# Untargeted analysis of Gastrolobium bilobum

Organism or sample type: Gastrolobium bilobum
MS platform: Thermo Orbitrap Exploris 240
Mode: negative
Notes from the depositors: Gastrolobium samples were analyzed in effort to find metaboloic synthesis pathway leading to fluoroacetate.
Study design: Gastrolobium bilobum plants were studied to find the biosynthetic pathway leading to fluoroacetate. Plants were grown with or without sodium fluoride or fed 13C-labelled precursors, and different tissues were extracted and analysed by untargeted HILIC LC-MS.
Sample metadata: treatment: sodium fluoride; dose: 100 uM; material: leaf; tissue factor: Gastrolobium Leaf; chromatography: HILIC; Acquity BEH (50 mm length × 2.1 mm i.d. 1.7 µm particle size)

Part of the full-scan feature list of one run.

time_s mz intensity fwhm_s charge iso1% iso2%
17 299.0538 8.1e4 1 - - -
17 292.8961 5.4e4 1 - - -
17 167.9317 4.7e5 1 - - -
17 164.8361 3.1e5 2 - - -
17 559.3121 1.9e5 1 1 34 -
17 169.9287 1.7e5 1 - - -
17 346.0175 1.4e5 1 - - -
17 145.9498 1.3e5 1 - - -
17 213.8834 1.1e5 2 - - -
17 386.8412 9.5e4 2 - - -
17 210.8672 8.5e4 1 - - -
17 204.0030 7.9e4 1 - - -
17 147.9469 5.4e4 1 - - -
18 329.1245 7.5e4 1 - - -
18 194.9243 6.2e4 3 - - -
18 267.1198 1.2e5 1 - - -
18 165.0226 8.2e4 5 - - -
18 146.9234 7.5e4 2 - - -
18 170.8709 8.5e4 2 - - -
18 275.9060 7.5e4 2 - - -
18 71.0138 1.6e5 1 - - -
18 258.9159 1.5e5 7 - - -
18 199.9813 1.4e5 1 - - -
18 237.0769 8.0e4 1 - - -
18 182.8967 6.7e4 1 - - -
18 175.9812 6.1e4 2 - - -
19 394.0563 1.8e5 1 - - -
19 180.8997 1.3e5 7 - - -
19 197.9632 1.2e5 2 - - -
19 177.9031 6.2e4 5 - - -
19 101.9414 5.0e4 4 - - -
19 134.8947 1.9e5 3 - - -
19 285.9085 6.0e4 3 - - -
19 455.1381 5.5e4 4 - - -
19 115.9207 1.0e5 3 - - -
19 349.8671 7.7e4 7 - - -
19 236.9529 6.2e4 3 - - -
19 173.9262 4.5e5 5 - - -
19 184.0615 2.0e5 4 - - -
19 213.8793 1.3e5 3 - - -
19 98.9392 8.6e4 3 - - -
19 118.9242 8.3e4 3 - - -
19 99.9258 7.4e4 4 - - -
19 357.0592 6.7e4 2 - - -
19 289.0718 5.9e5 3 1 22 -
19 219.0510 4.4e5 1 1 9 -
19 335.0774 2.5e5 2 1 22 -
19 343.2126 1.4e5 2 1 22 -
19 325.0485 1.2e5 3 1 21 -
19 373.1140 1.0e5 1 - - -
19 297.1378 1.0e5 3 - - -
19 68.9958 8.4e4 2 - - -
19 287.0383 6.6e4 1 - - -
19 250.0933 5.3e4 1 - - -
19 227.0559 5.2e4 1 - - -
20 236.0412 2.6e5 1 - - -
20 145.9236 2.2e5 4 - - -
20 287.0226 8.1e4 2 - - -
20 174.9262 6.0e4 3 - - -
20 102.9319 5.4e4 3 - - -
20 383.1896 5.2e4 2 - - -
20 171.0121 5.1e4 2 - - -
20 215.8767 5.0e4 3 - - -
20 209.0222 2.7e5 1 1 14 27
20 129.9364 2.0e5 6 - - -
20 194.9059 1.9e5 3 - - -
20 254.0517 1.7e5 1 - - -
20 142.9290 1.0e5 3 - - -
20 390.1044 9.0e4 2 - - -
20 249.9423 6.9e4 5 - - -
20 293.1763 6.3e4 4 - - -
20 229.0298 5.7e4 1 - - -
20 200.0313 5.6e4 3 - - -
20 203.9368 5.2e4 4 - - -
20 352.0675 2.8e5 3 - - -
20 233.9295 2.0e5 7 - - -
20 227.0328 1.5e5 1 - - -
20 208.9859 9.7e4 2 - - -
20 188.9417 8.4e4 6 - - -
20 350.0518 7.0e4 1 - - -
20 283.9867 5.7e4 1 - - -
20 273.8912 5.4e4 3 - - -
20 315.8335 4.9e4 2 - - -
20 175.0612 3.7e5 4 - - -
20 229.9372 3.3e5 7 - - -
20 157.0506 2.6e5 3 1 12 -
20 101.9338 1.8e5 4 - - -
20 237.0616 1.5e5 2 - - -
20 57.9757 7.1e4 4 - - -
20 297.1110 5.3e4 1 - - -
20 326.1093 2.9e5 1 1 14 -
20 299.9192 1.4e5 7 - - -
20 258.9915 7.0e4 1 - - -
20 361.0888 6.6e4 2 - - -
20 355.1584 6.2e4 2 - - -
20 335.8910 5.9e4 4 - - -
20 299.0902 9.7e4 1 - - -
20 307.1399 6.0e4 2 - - -
20 244.0440 5.2e4 3 - - -
21 117.0556 2.8e5 1 - - -
21 309.1192 1.9e5 2 - - -
21 325.1843 1.5e5 3 1 19 -
21 68.9958 7.7e4 5 - - -
21 233.9365 1.3e5 6 - - -
21 164.0353 6.5e4 2 - - -
21 137.0356 3.6e5 3 1 10 -
21 389.1242 2.2e5 2 1 33 -
21 311.1687 2.1e5 3 1 21 -
21 199.9778 1.2e5 1 - - -
21 216.9808 7.2e4 1 - - -
21 171.9470 6.9e4 4 - - -
21 227.0541 6.4e4 3 - - -
21 452.1199 5.0e4 2 - - -
21 117.0557 3.2e5 1 - - -
21 297.1530 9.7e4 3 - - -
21 181.0142 6.1e4 2 - - -
21 339.2000 5.9e4 3 - - -
21 510.0888 8.8e4 3 - - -
21 175.9812 6.0e4 4 - - -
21 182.9886 6.1e5 7 1 6 -
21 447.0933 2.5e5 3 1 26 -
21 97.0659 7.7e4 1 - - -
21 415.1975 4.0e5 3 1 26 -
21 405.1684 1.0e5 3 - - -
21 340.1184 8.2e4 1 - - -
21 483.1849 7.7e4 2 - - -
21 241.9889 7.3e4 1 - - -
22 173.0819 5.8e5 3 1 10 -
22 245.0965 2.8e5 2 1 9 -
22 308.0922 1.5e5 2 - - -
22 241.0122 8.1e4 1 - - -
22 173.0091 7.9e4 3 - - -
22 432.1873 6.0e5 3 1 24 -
22 115.0037 4.6e5 1 - - -
22 268.0311 1.3e5 2 - - -
22 314.0130 6.7e4 4 - - -
22 319.0282 5.8e4 2 - - -
22 228.9941 3.2e5 7 - - -
22 119.9470 6.4e4 7 - - -
22 439.1611 5.5e4 2 - - -
22 227.0578 5.2e4 1 - - -
22 166.0510 6.3e5 4 - - -
22 502.1564 5.9e4 2 - - -
22 448.1825 5.3e5 2 1 19 -
22 115.0036 5.2e5 1 - - -
22 320.0736 1.6e5 1 - - -
22 129.9758 1.1e5 7 - - -
23 417.2133 6.3e5 2 1 26 -
23 71.0138 2.5e5 2 - - -
23 167.8367 9.5e4 4 - - -
23 421.1639 9.2e4 1 - - -
23 244.9757 7.7e4 2 - - -
23 171.8315 7.6e4 4 - - -
23 303.0834 5.0e4 2 - - -
23 431.1924 3.5e5 2 - - -
23 407.1841 1.4e5 2 1 27 38
23 485.2007 9.7e4 2 1 38 -
23 147.0299 6.0e4 2 - - -
23 257.0780 5.0e4 1 - - -
23 167.9317 1.1e5 2 - - -
23 230.0282 7.8e4 2 - - -
23 326.9033 5.0e4 7 - - -
23 100.9336 6.4e5 1 - - -
23 84.9512 8.1e4 2 - - -
23 183.0065 7.6e4 2 - - -
23 346.0780 7.2e4 2 - - -
23 167.0543 7.0e4 4 - - -
23 193.0354 1.7e5 2 - - -
23 185.8657 1.2e5 3 - - -
23 129.0193 7.8e4 4 - - -
23 210.0255 1.5e5 2 - - -
23 169.8340 1.2e5 5 - - -
23 261.0228 9.5e4 1 - - -
23 236.0411 8.8e4 2 - - -
24 403.1611 1.4e5 1 - - -
24 199.9813 6.3e4 1 - - -
24 143.8653 6.2e4 2 - - -
24 420.1513 4.0e5 1 1 18 -
24 124.9839 3.5e5 1 - - -
24 346.1143 1.0e5 1 - - -
24 141.8681 8.1e4 3 - - -
24 207.9186 3.5e5 6 - - -
24 319.1663 1.4e5 2 - - -
24 257.8192 5.8e5 1 - - -
24 255.8222 5.4e5 1 - - -
24 163.0401 3.1e5 2 - - -
24 213.8835 1.9e5 1 - - -
24 259.8160 1.8e5 1 - - -
24 261.8925 1.7e5 1 - - -
24 299.8662 1.5e5 1 - - -
24 297.8692 1.2e5 1 - - -
24 199.8051 1.2e5 1 - - -
24 366.8571 1.0e5 1 - - -
24 292.8964 1.0e5 1 - - -
24 194.8557 9.7e4 1 - - -
24 196.8532 9.4e4 1 - - -
24 229.9010 9.3e4 2 - - -
24 153.8685 7.4e4 2 - - -
24 170.8842 6.1e4 1 - - -
24 301.8631 5.8e4 1 - - -
24 224.9088 5.2e5 12 - - -
24 212.8847 3.5e5 1 - - -
24 197.8079 2.4e5 1 - - -
24 263.8905 1.2e5 3 - - -
24 188.8947 1.0e5 1 - - -
24 383.8473 6.8e4 1 - - -
24 197.8523 5.0e4 4 - - -
24 186.8976 2.8e5 1 - - -
24 282.8409 2.3e5 1 - - -
24 224.8271 2.2e5 1 - - -
24 222.8298 2.2e5 1 - - -
24 168.8871 1.7e5 2 - - -
24 226.8241 8.7e4 1 - - -
25 221.8746 5.2e5 1 - - -
25 284.8380 1.5e5 1 - - -
25 226.9092 1.3e5 2 - - -
25 316.9093 9.7e4 3 - - -
25 163.8974 9.4e4 3 - - -
25 103.9199 7.2e4 1 - - -
25 382.1621 4.1e5 2 1 20 -
25 168.0415 2.1e5 1 - - -
25 241.0830 1.6e5 1 - - -
25 232.8585 1.0e5 1 - - -
25 225.8699 8.0e4 1 - - -
25 425.1348 6.0e4 1 - - -
25 310.8598 5.5e4 1 - - -
25 223.8723 3.5e5 1 - - -
25 288.9114 2.5e5 8 - - -
25 231.0372 2.2e5 1 - - -
25 385.8479 1.5e5 2 - - -
25 405.0373 1.2e5 8 - - -
25 237.0363 1.1e5 2 - - -
25 237.8863 1.1e5 2 - - -
25 184.0324 1.0e5 1 - - -
25 246.8642 7.5e4 2 - - -
25 427.1185 6.7e4 1 - - -
25 247.9175 2.9e5 8 - - -
25 341.9425 2.5e5 2 - - -
25 103.9204 1.4e5 1 - - -
25 169.0215 1.3e5 8 - - -
25 290.0703 1.0e5 5 - - -
25 68.0016 8.9e4 1 - - -
25 249.1527 8.7e4 1 - - -
25 201.9060 8.7e4 2 - - -
25 231.9431 5.9e5 8 - - -
25 363.1197 1.2e5 4 - - -
25 60.4752 1.0e5 2 - - -
25 368.9660 1.0e5 3 - - -
25 326.0729 7.8e4 1 - - -
25 60.9753 5.5e4 1 - - -
25 60.4744 5.0e4 1 - - -
25 426.1157 1.9e5 2 - - -
25 148.9702 9.6e4 1 - - -
25 163.9288 9.6e4 1 - - -
25 369.9597 7.4e4 1 - - -
25 228.9047 5.7e4 2 - - -
26 337.8786 3.3e5 7 - - -
26 267.9101 9.5e4 1 - - -
26 234.8556 8.7e4 2 - - -
26 252.9160 6.8e4 2 - - -
26 135.8948 5.8e4 2 - - -
26 344.9535 1.5e5 2 - - -
26 438.2345 9.8e4 1 - - -
26 193.9107 1.8e5 4 - - -
26 227.0591 1.7e5 5 - - -
26 161.0819 1.6e5 2 - - -
26 263.9175 1.5e5 6 - - -
26 204.9319 1.2e5 2 - - -
26 433.2079 1.1e5 2 - - -
26 290.9082 8.0e4 3 - - -
26 273.8835 4.5e5 7 - - -
26 269.9064 3.6e5 6 - - -
26 313.9350 1.4e5 2 - - -
26 236.9090 1.3e5 1 - - -
26 266.9121 3.1e5 6 - - -
26 276.9892 1.9e5 1 - - -
26 333.8991 8.7e4 2 - - -
26 332.8839 6.7e4 1 - - -
26 149.9136 2.8e5 7 - - -
26 338.8750 1.6e5 3 - - -
26 416.8201 1.5e5 3 - - -
26 192.9194 1.2e5 2 - - -
26 147.9630 5.5e4 2 - - -
26 62.9854 5.5e5 6 - - -
26 260.8974 5.1e5 6 - - -
26 249.8920 4.7e5 7 - - -
26 115.9207 2.5e5 2 - - -
26 258.9018 2.4e5 6 - - -
26 188.9041 1.4e5 5 - - -
26 399.8296 1.4e5 6 - - -
26 316.9313 1.3e5 6 - - -
26 66.0098 9.7e4 2 - - -
26 202.0733 9.2e4 1 - - -
26 337.9688 8.0e4 1 - - -
27 343.9225 1.2e5 2 - - -
27 246.8950 4.0e5 7 - - -
27 145.9188 1.1e5 2 - - -
27 241.8825 3.7e5 7 - - -
27 159.9191 3.6e5 6 - - -
27 251.8897 1.4e5 4 - - -
27 224.8271 1.2e5 1 - - -
27 93.0079 4.8e5 11 - - -
27 345.9747 4.1e5 2 - - -
27 163.9120 2.4e5 6 - - -
27 261.8746 2.0e5 6 - - -
27 347.9736 1.6e5 1 - - -
27 317.9265 1.2e5 2 - - -
27 60.4751 1.1e5 1 - - -
27 209.9490 1.1e5 7 - - -
27 251.8458 3.5e5 2 - - -
27 270.9915 2.7e5 1 - - -
27 62.9926 1.8e5 6 - - -
27 301.8915 1.6e5 4 - - -
27 204.9320 1.5e5 5 - - -
27 220.9271 1.0e5 7 - - -
27 232.8585 8.3e4 2 - - -
27 249.8488 5.8e5 2 - - -
27 396.1511 5.2e5 2 1 16 -
27 304.0866 3.9e5 3 - - -
27 278.8648 3.8e5 2 - - -
27 206.9100 2.3e5 4 - - -
27 127.0765 1.8e5 2 - - -
27 184.0324 1.1e5 4 - - -
27 148.9702 9.8e4 1 - - -
27 241.8864 2.9e5 3 - - -
27 186.9058 2.9e5 6 - - -
27 324.9473 1.8e5 1 - - -
27 352.9927 8.5e4 1 - - -
28 253.9889 2.3e5 2 - - -
28 323.9534 1.9e5 2 - - -
28 191.0561 1.3e5 7 - - -
28 159.8868 1.8e5 6 - - -
28 274.8726 7.5e4 1 - - -
28 480.2447 5.7e4 1 - - -
28 382.8396 3.0e5 7 - - -
28 279.9276 1.3e5 6 - - -
28 163.9179 1.2e5 5 - - -
28 219.9190 1.2e5 6 - - -
28 197.9065 1.1e5 4 - - -
28 244.9038 1.0e5 7 - - -
28 283.9887 9.3e4 5 - - -
28 233.8785 1.9e5 4 - - -
28 252.9162 1.0e5 2 - - -
28 80.9748 9.2e4 2 - - -
28 195.9118 8.1e4 1 - - -
28 212.9109 7.7e4 1 - - -
28 431.1922 2.5e5 2 - - -
28 247.8992 1.8e5 7 - - -
28 336.8681 5.5e4 1 - - -
29 120.0316 1.9e5 5 - - -
29 373.8088 9.5e4 4 - - -
29 241.8780 1.4e5 2 - - -
29 299.8924 5.5e5 3 - - -
29 451.2018 4.0e5 2 - - -
29 190.9163 1.2e5 4 - - -
29 236.9092 1.1e5 4 - - -
29 50.0224 8.7e4 2 - - -
29 147.9630 5.6e4 1 - - -
29 259.8777 5.7e5 7 - - -
29 164.9380 1.5e5 3 - - -
29 394.1719 1.4e5 2 - - -
29 433.2080 1.4e5 3 - - -
29 211.9215 1.1e5 1 - - -
29 115.9207 2.7e5 3 - - -
29 283.9023 1.8e5 3 - - -
29 93.0206 1.6e5 4 - - -
29 265.9029 1.0e5 2 - - -
29 360.9155 8.5e4 3 - - -
30 192.9195 9.9e4 4 - - -
30 319.8888 8.4e4 2 - - -
30 253.8992 7.3e4 1 - - -
30 204.0855 6.4e4 6 - - -
30 194.9058 2.9e5 7 - - -
30 278.0681 1.1e5 2 - - -
30 267.9099 9.1e4 4 - - -
30 207.9064 1.9e5 6 - - -
30 177.9085 1.7e5 2 - - -
30 103.9199 1.3e5 2 - - -
30 197.9066 1.0e5 3 - - -
30 60.4752 9.0e4 2 - - -
30 99.9260 5.3e4 1 - - -
30 280.9077 1.0e5 3 - - -
30 148.9702 9.9e4 3 - - -
30 334.8837 2.8e5 7 - - -
30 252.9160 9.3e4 2 - - -
30 231.8833 8.5e4 2 - - -
30 284.9008 1.6e5 1 - - -
30 237.8865 1.1e5 3 - - -
30 163.8974 1.0e5 5 - - -
30 212.9110 1.0e5 2 - - -
31 402.8380 1.3e5 4 - - -
31 368.9661 1.3e5 2 - - -
31 222.8741 1.3e5 8 - - -
31 103.9208 1.1e5 2 - - -
31 115.9207 2.3e5 1 - - -
31 290.0704 1.0e5 2 - - -
31 189.0768 7.0e4 2 - - -
31 134.8946 5.3e5 8 - - -
31 432.1876 2.0e5 2 - - -
31 316.9207 1.3e5 8 - - -
